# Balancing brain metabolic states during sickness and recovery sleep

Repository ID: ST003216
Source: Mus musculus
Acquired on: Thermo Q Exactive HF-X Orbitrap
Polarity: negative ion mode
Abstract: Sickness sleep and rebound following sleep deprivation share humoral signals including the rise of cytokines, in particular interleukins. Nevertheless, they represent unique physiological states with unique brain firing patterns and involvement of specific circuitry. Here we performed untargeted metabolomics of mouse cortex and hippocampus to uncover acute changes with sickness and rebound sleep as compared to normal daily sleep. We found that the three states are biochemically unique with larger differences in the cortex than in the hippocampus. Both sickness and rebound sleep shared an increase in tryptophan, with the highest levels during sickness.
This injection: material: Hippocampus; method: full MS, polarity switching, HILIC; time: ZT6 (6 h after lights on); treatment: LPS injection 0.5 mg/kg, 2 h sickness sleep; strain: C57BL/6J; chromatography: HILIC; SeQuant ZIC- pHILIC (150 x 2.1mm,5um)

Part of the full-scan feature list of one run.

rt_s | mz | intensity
857 | 101.061 | 3.9e6
860 | 121.029 | 3.9e6
860 | 174.937 | 7.3e5
862 | 350.910 | 4.4e5
862 | 165.019 | 3.9e5
863 | 73.029 | 2.4e6
863 | 84.009 | 1.5e6
864 | 176.961 | 2.1e6
865 | 121.029 | 4.3e6
865 | 138.020 | 3.7e6
865 | 156.930 | 3.4e5
866 | 174.953 | 1.7e6
866 | 112.051 | 1.7e6
866 | 174.937 | 1.0e6
867 | 87.045 | 2.9e6
868 | 78.959 | 4.4e6
868 | 219.175 | 3.4e6
868 | 94.990 | 3.3e6
868 | 96.969 | 2.3e6
869 | 73.029 | 2.4e6
869 | 174.960 | 1.1e6
871 | 157.123 | 4.3e6
871 | 87.045 | 3.4e6
871 | 143.108 | 3.4e6
871 | 550.830 | 8.5e5
871 | 902.758 | 3.6e5
872 | 115.040 | 9.9e5
874 | 112.052 | 1.6e6
875 | 94.990 | 3.1e6
876 | 78.959 | 4.3e6
876 | 93.001 | 8.8e5
877 | 121.029 | 4.1e6
877 | 219.175 | 3.3e6
877 | 176.961 | 2.1e6
877 | 214.936 | 1.4e6
877 | 166.994 | 1.2e6
877 | 174.975 | 1.0e6
877 | 174.937 | 7.2e5
877 | 156.962 | 3.3e5
878 | 143.108 | 3.2e6
878 | 129.092 | 2.6e6
880 | 174.939 | 7.6e5
880 | 156.950 | 3.5e5
881 | 138.020 | 3.9e6
881 | 96.969 | 2.3e6
881 | 89.024 | 1.1e6
882 | 73.029 | 2.5e6
882 | 151.040 | 7.2e5
882 | 112.985 | 6.5e5
883 | 129.092 | 2.4e6
884 | 174.975 | 9.4e5
885 | 138.020 | 3.8e6
885 | 174.969 | 3.0e5
886 | 219.175 | 3.2e6
886 | 94.990 | 3.1e6
887 | 121.029 | 3.9e6
887 | 143.108 | 3.3e6
889 | 174.937 | 1.0e6
890 | 252.934 | 4.3e5
892 | 73.029 | 2.6e6
892 | 726.795 | 2.3e6
892 | 156.962 | 3.3e5
893 | 93.034 | 4.0e6
893 | 196.938 | 1.4e6
893 | 174.976 | 1.1e6
893 | 256.871 | 4.6e5
894 | 174.952 | 1.3e6
895 | 156.943 | 6.6e5
895 | 350.910 | 3.8e5
898 | 219.175 | 3.4e6
898 | 87.045 | 3.3e6
898 | 143.108 | 3.3e6
898 | 129.092 | 2.5e6
898 | 174.974 | 1.0e6
899 | 78.959 | 4.1e6
899 | 101.061 | 4.1e6
899 | 121.029 | 4.0e6
899 | 94.990 | 2.9e6
899 | 96.969 | 2.2e6
899 | 176.961 | 2.0e6
899 | 166.994 | 1.3e6
900 | 143.108 | 2.9e6
900 | 238.892 | 2.4e6
900 | 174.964 | 3.5e5
901 | 93.034 | 4.1e6
901 | 138.019 | 3.7e6
901 | 84.009 | 1.7e6
901 | 112.051 | 1.3e6
901 | 374.866 | 8.5e5
902 | 129.056 | 4.3e5
902 | 92.022 | 3.5e5
903 | 157.123 | 4.5e6
903 | 78.959 | 4.2e6
903 | 171.139 | 1.5e6
903 | 214.937 | 1.4e6
905 | 101.061 | 4.2e6
905 | 174.961 | 1.1e6
905 | 174.937 | 7.1e5
905 | 106.041 | 4.4e5
905 | 156.961 | 3.2e5
